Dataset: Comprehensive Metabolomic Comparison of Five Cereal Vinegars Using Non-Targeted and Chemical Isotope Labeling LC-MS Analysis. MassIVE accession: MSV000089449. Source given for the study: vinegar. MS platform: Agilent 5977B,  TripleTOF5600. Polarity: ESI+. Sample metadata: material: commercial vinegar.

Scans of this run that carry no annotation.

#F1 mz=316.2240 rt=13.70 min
86.097; 100
157.128; 61
281.141; 35
183.064; 28
157.140; 26
196.074; 22
131.087; 18
255.088; 16
242.149; 16
224.083; 15
69.068; 13
185.131; 7
103.056; 5

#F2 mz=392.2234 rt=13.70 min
86.097; 100
199.179; 97
149.023; 35
150.027; 30
392.220; 21
227.179; 21
279.165; 13
166.081; 11
233.135; 9
120.083; 7
69.074; 7
374.224; 6
227.161; 6
310.105; 5
70.065; 4
279.116; 4
121.031; 3
188.072; 3
374.200; 3
130.072; 3
242.081; 2
58.070; 2

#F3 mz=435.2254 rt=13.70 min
435.229; 100
322.143; 22
241.092; 12
322.120; 10
86.096; 8
417.135; 4
363.156; 4
190.103; 3
70.067; 2

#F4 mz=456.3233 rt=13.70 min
230.154; 100
229.159; 67
438.296; 46
70.068; 23
129.064; 12
229.137; 12
71.069; 9
86.100; 5

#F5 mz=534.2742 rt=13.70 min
534.279; 100
353.177; 52
263.136; 27
246.123; 21
244.125; 21
227.119; 20
245.120; 17
147.068; 13
391.221; 13
217.115; 13
70.067; 9
84.045; 9
183.155; 9
355.190; 8
120.076; 7
263.159; 7
197.136; 6
226.127; 3
71.072; 2

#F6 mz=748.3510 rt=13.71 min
583.269; 100
730.358; 64
730.329; 64
748.343; 63
565.252; 56
712.322; 42
730.292; 30
270.108; 29
482.223; 27
453.198; 22
169.063; 21
258.103; 21
537.265; 18
417.179; 17
224.097; 14
201.083; 13
555.259; 12
425.197; 12
506.207; 12
306.142; 10
296.167; 10
476.164; 9

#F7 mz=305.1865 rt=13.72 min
146.097; 100
192.102; 72
230.087; 48
259.086; 46
287.086; 21
120.083; 18
204.077; 18
229.074; 18
259.099; 18
245.071; 16
231.098; 12
128.061; 11
177.063; 11
203.073; 10
129.068; 10
305.186; 9
164.106; 9
218.060; 7
86.100; 6
131.077; 6
260.096; 5
258.078; 5

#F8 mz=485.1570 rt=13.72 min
216.068; 100
217.085; 78
356.109; 52
198.062; 42
275.085; 21
226.116; 19
70.065; 18
191.079; 18
84.044; 16
123.041; 9
167.014; 5

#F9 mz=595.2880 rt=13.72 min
377.180; 100
120.081; 18
520.265; 15
433.338; 13
155.080; 12
223.109; 10
357.065; 10
351.199; 10
70.069; 9
302.143; 7
205.101; 6
379.240; 6
520.222; 5
281.044; 5
273.154; 5
263.131; 5
219.110; 4
86.096; 4
305.143; 4
506.293; 3
177.105; 3
382.252; 3

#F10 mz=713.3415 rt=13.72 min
244.131; 100
147.073; 35
227.104; 31
235.119; 29
226.118; 27
677.242; 13
584.272; 12
120.080; 11
470.236; 11
245.125; 11
140.072; 8
209.097; 7
391.178; 7
386.106; 7
574.302; 6
130.045; 6
437.228; 5
233.104; 5
641.342; 4
70.073; 4
373.192; 3
356.182; 3

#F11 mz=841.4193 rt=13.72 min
244.129; 100
841.430; 68
598.292; 42
570.287; 14
233.164; 12
489.268; 12
245.132; 11
488.245; 10
147.077; 8
390.215; 7
470.246; 7
243.136; 6
441.238; 6
451.268; 6
226.112; 6
441.258; 6
356.166; 6
597.313; 6
217.134; 5
353.185; 5
469.257; 5
489.236; 4

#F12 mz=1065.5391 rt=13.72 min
1065.554; 100
713.360; 86
469.242; 42
597.312; 29
244.127; 29
822.393; 25
822.425; 22
353.184; 13
469.223; 13
841.427; 13
569.290; 9
452.209; 9
470.227; 8
569.327; 7
470.247; 7
713.297; 7
245.128; 7
339.210; 7
226.121; 6
450.243; 6
823.444; 5
217.139; 5

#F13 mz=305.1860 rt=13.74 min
259.083; 100
230.084; 75
229.080; 30
146.094; 28
231.090; 26
287.081; 16
192.104; 13
203.071; 13
204.080; 11
258.083; 10
242.085; 7
105.070; 7
258.071; 7
178.065; 7
130.070; 6
243.100; 6
176.059; 5
129.065; 5
120.078; 4
259.109; 4
202.067; 3
258.095; 3

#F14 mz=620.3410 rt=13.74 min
620.342; 100
86.099; 8
398.233; 8
438.237; 8
603.329; 7
285.149; 7
603.315; 6
274.117; 5
320.127; 5
337.134; 4
171.113; 4
120.080; 4
303.085; 3
507.245; 3
490.253; 3
257.100; 3
257.152; 3
245.158; 3
432.217; 3
574.311; 2
143.112; 2
239.168; 2

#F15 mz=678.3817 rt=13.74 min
563.317; 100
450.232; 98
183.149; 41
337.155; 22
422.237; 12
211.146; 11
324.220; 9
70.067; 9
422.255; 5
229.161; 5
324.234; 5
240.101; 4
116.073; 4
240.085; 4
439.268; 4
422.217; 4
591.200; 3
319.091; 3
565.171; 3
254.121; 3
444.226; 3
212.095; 2

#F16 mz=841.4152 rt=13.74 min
244.129; 100
841.418; 54
598.285; 45
441.246; 25
469.251; 13
353.176; 10
469.231; 9
488.243; 9
597.306; 8
570.307; 7
390.198; 7
233.166; 7
597.290; 7
147.078; 6
120.078; 5
413.300; 5
227.105; 5
261.156; 4
245.131; 4
489.260; 4
823.418; 4
130.051; 3

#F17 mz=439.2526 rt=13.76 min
251.140; 100
439.252; 81
116.073; 42
70.067; 41
223.140; 36
324.229; 35
86.096; 34
325.105; 26
138.045; 23
197.125; 20
322.169; 17
244.050; 15
233.076; 15
86.100; 9
229.148; 7
211.138; 7
110.055; 5

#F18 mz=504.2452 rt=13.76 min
311.167; 100
339.160; 40
86.100; 37
120.080; 35
294.158; 26
279.162; 24
226.082; 18
294.136; 15
177.054; 14
504.242; 13
209.052; 12
84.047; 12
183.116; 10
441.208; 9
276.137; 7
166.090; 6
70.064; 4
355.136; 3
339.182; 3

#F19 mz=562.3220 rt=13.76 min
328.227; 100
562.324; 77
169.131; 76
70.067; 50
197.130; 47
328.213; 47
178.084; 40
431.217; 34
263.150; 31
334.128; 30
231.172; 29
229.148; 25
449.162; 23
314.141; 22
544.278; 19
437.158; 17
314.161; 14
403.241; 11
147.050; 10
199.120; 8
185.063; 7
173.132; 7

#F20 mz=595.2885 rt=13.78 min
377.184; 100
595.281; 42
302.146; 17
482.227; 15
70.066; 12
351.192; 11
155.084; 11
280.123; 10
223.111; 9
177.100; 8
205.089; 7
244.132; 6
520.249; 4
223.096; 4
213.115; 4
155.075; 2
577.266; 2
378.189; 2
373.192; 2
357.056; 2
213.107; 1
120.080; 1

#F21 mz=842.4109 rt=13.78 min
244.128; 100
598.291; 42
598.313; 39
442.249; 39
599.305; 30
824.345; 26
470.256; 19
245.121; 19
245.136; 19
120.076; 16
599.271; 15
356.152; 13
355.165; 13
597.276; 12
242.152; 11
209.086; 10
441.230; 9
234.165; 9
329.180; 8
233.174; 8
441.254; 7
130.049; 6

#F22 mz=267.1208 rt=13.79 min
267.120; 100
193.135; 89
80.052; 27
249.145; 17
137.106; 13
108.043; 11
81.072; 10
105.074; 8
53.044; 8
70.070; 7
151.123; 7
145.008; 7
194.083; 4
124.066; 3
123.084; 3

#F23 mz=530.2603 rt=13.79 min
272.162; 100
530.253; 70
70.065; 29
512.208; 21
399.235; 19
267.121; 15
263.128; 15
320.166; 15
239.113; 14
229.107; 14
354.153; 13
183.140; 13
286.158; 12
285.108; 12
263.138; 11
175.112; 11
130.070; 11
362.083; 9
157.142; 9
272.131; 8
268.178; 8
175.095; 6

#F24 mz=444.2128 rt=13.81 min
154.085; 100
251.134; 43
126.091; 32
70.067; 31
209.082; 13
403.111; 12
110.069; 6
70.064; 5
84.041; 3

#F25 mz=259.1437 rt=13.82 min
158.095; 100
143.073; 78
242.154; 27
168.082; 22
200.098; 21
115.053; 14
144.079; 12
154.067; 12
216.107; 11
130.063; 11
188.105; 9
128.058; 9
242.118; 9
172.092; 8
72.083; 8
169.088; 7
167.064; 7
74.026; 6
157.089; 6
167.074; 4
105.033; 4
159.091; 4

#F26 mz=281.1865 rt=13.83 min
156.136; 100
281.188; 44
70.068; 34
151.030; 10
124.109; 6
69.074; 5
153.072; 5
136.112; 5
248.989; 4
88.077; 4
85.093; 4
84.079; 3
80.051; 2
97.062; 2
191.052; 2
149.025; 2

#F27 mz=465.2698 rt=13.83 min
229.157; 100
70.068; 17
401.164; 15
138.055; 12
72.084; 12
233.106; 12
152.081; 7
86.098; 5
110.072; 4
216.107; 3
187.058; 3
138.046; 2
103.056; 2

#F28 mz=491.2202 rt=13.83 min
491.227; 100
263.141; 62
447.213; 38
362.196; 16
334.146; 13
70.066; 10
455.188; 8
380.177; 5
360.164; 5
348.218; 5
191.002; 5
249.066; 4
360.125; 4
359.162; 4
154.060; 3
279.023; 3
229.158; 3
221.067; 1

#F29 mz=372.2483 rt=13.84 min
268.001; 100
356.074; 49
86.096; 39
251.968; 33
73.049; 32
250.970; 24
282.049; 24
249.987; 19
248.985; 19
231.166; 18
281.048; 18
269.990; 18
266.997; 15
178.960; 14
174.102; 14
74.048; 14
223.941; 13
266.023; 12
354.141; 10
211.051; 8
192.006; 7
286.006; 7

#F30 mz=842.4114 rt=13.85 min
842.411; 100
598.288; 43
597.299; 29
598.311; 28
469.237; 21
470.236; 18
442.252; 16
441.249; 15
487.272; 12
356.152; 12
233.168; 11
390.210; 11
357.167; 11
328.160; 9
120.085; 7
245.106; 7
245.131; 6
389.226; 6
470.267; 6
261.160; 6
442.275; 5
373.159; 5

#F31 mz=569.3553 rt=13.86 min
242.149; 100
86.098; 80
242.137; 70
355.236; 61
73.064; 49
70.069; 48
497.292; 43
211.143; 37
352.203; 36
183.144; 35
84.049; 24
138.052; 8

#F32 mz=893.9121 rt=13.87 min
279.134; 100
893.906; 82
720.321; 46
695.348; 34
719.318; 20
754.855; 19
226.116; 19
598.270; 18
233.133; 17
280.135; 12
486.242; 12
696.339; 12
470.240; 12
182.072; 11
720.348; 11
685.332; 11
764.357; 10
389.172; 9
597.283; 9
136.077; 9
70.067; 8
227.112; 8

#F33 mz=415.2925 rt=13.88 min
86.098; 100
143.117; 59
245.185; 47
284.199; 26
171.114; 23
397.295; 19
383.111; 12
236.097; 10
397.102; 9
245.204; 7
240.122; 5
85.066; 4
75.058; 4
72.079; 4
69.073; 4
239.181; 4
336.064; 3
275.190; 3
268.188; 3
84.083; 2
160.087; 2

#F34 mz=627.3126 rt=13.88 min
272.161; 100
419.230; 67
627.309; 64
255.131; 25
158.080; 23
175.104; 16
120.082; 11
70.066; 8
245.118; 7
227.099; 6
609.208; 6
262.154; 5
453.214; 5
383.152; 4
181.095; 4
217.128; 4
157.100; 4
384.182; 3
86.096; 3
175.115; 3
217.137; 2
384.148; 2

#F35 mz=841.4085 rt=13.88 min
597.303; 100
841.403; 58
441.247; 32
469.243; 28
486.266; 18
356.158; 14
328.164; 12
389.216; 12
233.162; 11
245.115; 7
120.082; 7
694.362; 5
242.148; 5
355.158; 5
261.163; 5
86.097; 4
244.132; 4
209.090; 3
367.177; 3
823.375; 3
181.097; 3
823.319; 2

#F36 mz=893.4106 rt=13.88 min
279.133; 100
893.410; 99
441.226; 23
226.118; 20
452.213; 18
597.263; 18
696.349; 17
719.317; 16
719.341; 16
685.328; 16
702.314; 14
389.191; 13
823.344; 13
390.179; 11
459.173; 9
239.107; 8
822.405; 7
783.383; 7
711.316; 7
217.130; 6
332.144; 6
598.250; 5

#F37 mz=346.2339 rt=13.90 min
159.113; 100
72.084; 42
160.139; 40
205.107; 23
86.097; 22
217.083; 18
187.115; 11
160.127; 10
137.060; 9
328.164; 7
86.104; 4

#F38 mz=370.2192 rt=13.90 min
370.219; 100
229.158; 33
70.067; 19
324.202; 17
151.121; 14
226.978; 9
150.113; 8
177.133; 6
352.183; 5
177.142; 4
130.075; 3
208.987; 2
118.060; 2

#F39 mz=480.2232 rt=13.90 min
417.144; 100
480.219; 77
167.069; 56
399.145; 35
233.085; 32
120.075; 29
462.250; 23
462.163; 15
181.045; 14
167.056; 14
279.101; 12
263.100; 11
201.052; 7
242.095; 5
237.065; 5

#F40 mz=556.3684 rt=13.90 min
229.158; 100
330.201; 71
556.365; 41
70.066; 29
284.190; 23
86.092; 18
199.180; 18
217.116; 17
472.292; 15
235.132; 14
227.178; 14
214.088; 14
72.079; 12
457.252; 10
147.074; 8
278.094; 6
360.194; 4
143.115; 3

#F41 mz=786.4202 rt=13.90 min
786.409; 100
361.190; 14
360.187; 14
263.138; 5
264.137; 4
199.104; 3
768.461; 2
427.217; 2
475.229; 1
427.250; 1
411.222; 1
181.108; 1
279.130; 1
534.219; 1
524.278; 1
426.240; 1
70.066; 1
184.114; 1
181.093; 1
150.101; 1

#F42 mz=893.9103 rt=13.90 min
279.131; 100
893.911; 37
720.322; 33
324.149; 27
425.186; 21
226.113; 20
70.069; 18
598.292; 17
313.152; 14
390.157; 13
280.133; 13
823.327; 13
782.395; 13
486.216; 11
570.284; 11
453.214; 10
227.106; 9
719.345; 9
686.348; 9
597.232; 8
136.075; 8
434.203; 7

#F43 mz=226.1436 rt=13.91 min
184.132; 100
138.127; 79
166.121; 28
156.139; 12
83.074; 8
198.154; 8
180.146; 8
70.067; 7
128.068; 7
194.002; 7
123.106; 6
112.042; 6
122.096; 6
95.075; 5
82.063; 5
108.081; 5
93.069; 4
148.101; 4
94.068; 4
67.059; 3
148.109; 3
55.059; 3

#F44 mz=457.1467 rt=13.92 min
457.141; 100
397.164; 3
292.181; 3
211.054; 2
120.080; 1

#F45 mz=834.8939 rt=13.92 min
360.191; 100
368.160; 58
263.141; 52
360.175; 37
813.370; 30
796.343; 30
497.229; 24
727.188; 19
681.356; 18
240.092; 16
351.133; 13
785.380; 10
70.067; 6
120.080; 4

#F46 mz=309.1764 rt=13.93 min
196.093; 100
115.050; 57
145.028; 57
177.053; 36
135.078; 28
149.061; 22
131.081; 14
77.042; 10
154.069; 7
103.052; 6

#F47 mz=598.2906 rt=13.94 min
244.125; 100
579.271; 77
469.235; 69
70.067; 60
245.114; 50
373.198; 46
360.194; 46
341.188; 44
181.103; 43
582.253; 39
580.174; 39
502.139; 36
478.266; 35
467.159; 35
354.162; 30
147.081; 29
120.077; 26
263.131; 26
254.111; 26
226.126; 24
202.087; 23
86.100; 22

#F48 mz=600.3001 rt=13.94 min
233.128; 100
600.298; 99
322.176; 82
376.191; 71
261.123; 70
457.241; 69
485.237; 63
70.067; 34
229.154; 18
239.136; 15
116.071; 14
136.071; 11
376.165; 10
136.081; 10
197.123; 6
279.122; 6
441.219; 5
374.988; 4
86.096; 4
239.112; 4
225.116; 3
392.217; 3

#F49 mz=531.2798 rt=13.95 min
360.197; 100
531.274; 84
416.224; 76
269.154; 52
303.131; 44
263.136; 40
144.104; 32
241.157; 30
217.128; 21
70.064; 21
178.080; 15
126.054; 14
333.161; 13
513.258; 12
183.153; 7
263.150; 6
211.154; 5
86.098; 3
178.092; 2

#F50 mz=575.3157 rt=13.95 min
263.139; 100
200.105; 40
70.066; 17
376.214; 13
376.237; 13
110.064; 11
313.188; 11
296.111; 9
455.301; 9
331.175; 7
183.076; 7
166.054; 7
444.196; 6
162.101; 5
338.100; 5
315.158; 5
275.145; 4
89.076; 3
120.080; 3
471.183; 3
455.279; 3
313.172; 2

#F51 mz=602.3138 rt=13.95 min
360.194; 100
263.142; 59
70.068; 26
261.123; 18
243.141; 14
215.134; 13
360.172; 10
220.097; 10
211.149; 10
235.134; 7
229.152; 7
339.192; 4
305.025; 4

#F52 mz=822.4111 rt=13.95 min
597.295; 100
441.250; 28
469.257; 27
822.401; 25
486.286; 16
261.157; 12
389.208; 10
423.246; 9
597.341; 9
356.158; 9
354.182; 9
328.149; 8
242.146; 8
120.082; 7
336.164; 7
233.161; 6
328.172; 6
209.083; 6
226.111; 6
597.258; 6
181.095; 5
389.232; 4

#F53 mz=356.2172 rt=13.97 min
197.129; 100
86.098; 70
132.101; 47
84.046; 43
141.062; 16
320.251; 9
267.008; 8
152.103; 6
166.060; 5
161.088; 5
267.999; 2
225.131; 2
208.057; 2
118.082; 1
69.072; 1

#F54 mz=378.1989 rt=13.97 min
378.199; 100
289.175; 45
144.102; 41
265.126; 34
70.069; 33
265.108; 19
120.079; 17
146.094; 14
288.131; 6
79.056; 3

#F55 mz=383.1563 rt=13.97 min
286.107; 100
240.091; 18
365.177; 16
365.214; 16
138.052; 15
268.086; 14
199.153; 12
337.162; 8
168.093; 7
157.101; 7
268.099; 7
240.106; 6
119.084; 6
96.997; 5
135.075; 3
79.064; 2
277.090; 2

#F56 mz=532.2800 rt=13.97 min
185.165; 100
144.102; 92
86.099; 71
514.244; 56
419.198; 50
241.149; 48
361.187; 47
70.069; 46
532.280; 42
254.147; 39
433.207; 38
387.201; 36
213.161; 27
417.198; 25
245.139; 19
491.211; 14
120.075; 13
210.114; 9
155.046; 8
98.096; 6

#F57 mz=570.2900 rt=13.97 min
233.162; 100
552.250; 92
439.194; 89
120.082; 84
457.205; 47
166.082; 28
223.115; 28
405.222; 25
348.196; 23
314.124; 22
457.236; 20
247.136; 20
86.101; 19
213.117; 18
166.093; 18
310.146; 17
171.103; 16
215.135; 14
387.199; 12
167.092; 12
70.063; 8
261.157; 8

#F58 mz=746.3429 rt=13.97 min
245.113; 100
246.116; 60
244.130; 12
373.203; 9
86.098; 9
457.257; 3
351.039; 3
70.063; 2

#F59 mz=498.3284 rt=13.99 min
342.242; 100
86.099; 77
183.143; 68
70.070; 56
116.070; 54
462.156; 54
271.111; 41
143.115; 40
478.217; 36
211.145; 36
453.260; 35
183.153; 34
120.087; 27
229.143; 25
215.130; 24
211.129; 24
160.037; 11
129.102; 9

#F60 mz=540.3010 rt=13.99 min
381.215; 100
173.127; 84
409.210; 65
540.302; 49
363.202; 34
209.094; 29
86.097; 24
201.122; 22
181.093; 21
391.200; 19
155.120; 18
391.182; 11
522.283; 7
296.114; 7
332.217; 7
127.126; 6
268.134; 6
116.068; 5
245.186; 5
181.105; 5
296.137; 5
345.190; 5

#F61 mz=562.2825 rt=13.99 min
562.283; 100
449.201; 19
336.118; 16
403.206; 7
318.104; 3
419.199; 3
544.241; 3
544.288; 3
249.083; 3
430.104; 2
336.088; 2
70.070; 1
298.140; 1
178.083; 1
354.240; 1
146.057; 1
254.150; 1
488.702; 1
120.081; 1
178.078; 1
394.086; 1
318.090; 1

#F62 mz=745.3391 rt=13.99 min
245.113; 100
372.193; 18
679.221; 12
243.128; 11
501.234; 10
490.231; 10
70.068; 9
411.212; 5
648.352; 4
135.072; 4
86.105; 3
388.179; 2
129.101; 2
241.086; 2

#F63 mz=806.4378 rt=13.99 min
578.295; 100
368.152; 57
465.203; 43
550.304; 27
240.107; 24
420.178; 14
351.138; 12
368.166; 12
550.284; 11
449.207; 8
788.407; 8
562.303; 7
439.293; 6
229.144; 5
183.144; 4
229.155; 4
183.153; 4
70.070; 2
484.221; 2
